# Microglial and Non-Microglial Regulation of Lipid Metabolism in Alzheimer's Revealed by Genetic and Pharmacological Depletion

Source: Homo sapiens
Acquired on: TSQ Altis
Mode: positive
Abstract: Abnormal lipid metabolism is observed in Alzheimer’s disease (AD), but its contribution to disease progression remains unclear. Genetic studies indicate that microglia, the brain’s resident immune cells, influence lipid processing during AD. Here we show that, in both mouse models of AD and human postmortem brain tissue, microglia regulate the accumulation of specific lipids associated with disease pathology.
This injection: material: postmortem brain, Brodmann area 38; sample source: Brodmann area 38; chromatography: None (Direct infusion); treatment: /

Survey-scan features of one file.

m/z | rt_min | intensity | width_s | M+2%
383.2 | 0.55 | 8.9e5 | 3 | -
440.2 | 0.55 | 7.8e5 | 3 | -
339.1 | 0.55 | 7.3e5 | 2 | -
427.2 | 0.55 | 6.5e5 | 5 | -
226.1 | 0.55 | 6.3e5 | 4 | -
426.2 | 0.55 | 6.1e5 | 3 | -
372.2 | 0.55 | 6.1e5 | 3 | -
453.2 | 0.55 | 4.7e5 | 6 | -
329.1 | 0.55 | 3.6e5 | 3 | -
532.3 | 0.55 | 3.3e5 | 3 | -
490.2 | 0.55 | 3.2e5 | 7 | -
253.1 | 0.56 | 2.3e6 | 3 | 14
405.2 | 0.56 | 1.6e6 | 4 | 28
325.1 | 0.56 | 1.5e6 | 3 | -
570.1 | 0.56 | 1.3e6 | 9 | 19
404.3 | 0.56 | 1.3e6 | 3 | -
326.3 | 0.56 | 1.3e6 | 3 | -
338.1 | 0.56 | 9.9e5 | 3 | -
591.3 | 0.56 | 9.3e5 | 3 | 22
458.3 | 0.56 | 5.9e5 | 4 | -
508.2 | 0.56 | 5.0e5 | 3 | -
569.3 | 0.56 | 4.9e5 | 5 | -
429.2 | 0.56 | 4.9e5 | 3 | -
482.2 | 0.56 | 4.9e5 | 3 | -
592.1 | 0.56 | 4.5e5 | 6 | -
529.3 | 0.56 | 4.5e5 | 3 | 14
481.3 | 0.56 | 3.6e5 | 5 | -
560.3 | 0.57 | 1.5e6 | 4 | -
304.2 | 0.57 | 1.3e6 | 3 | -
355.1 | 0.57 | 1.2e6 | 3 | -
215.0 | 0.57 | 9.6e5 | 6 | -
302.1 | 0.57 | 7.2e5 | 2 | -
397.2 | 0.57 | 7.2e5 | 3 | 20
317.1 | 0.57 | 6.6e5 | 2 | -
360.2 | 0.57 | 6.4e5 | 3 | -
379.2 | 0.57 | 6.0e5 | 6 | -
545.3 | 0.57 | 5.7e5 | 3 | -
303.1 | 0.57 | 4.5e5 | 3 | -
445.2 | 0.57 | 4.5e5 | 3 | -
536.4 | 0.57 | 4.4e5 | 6 | -
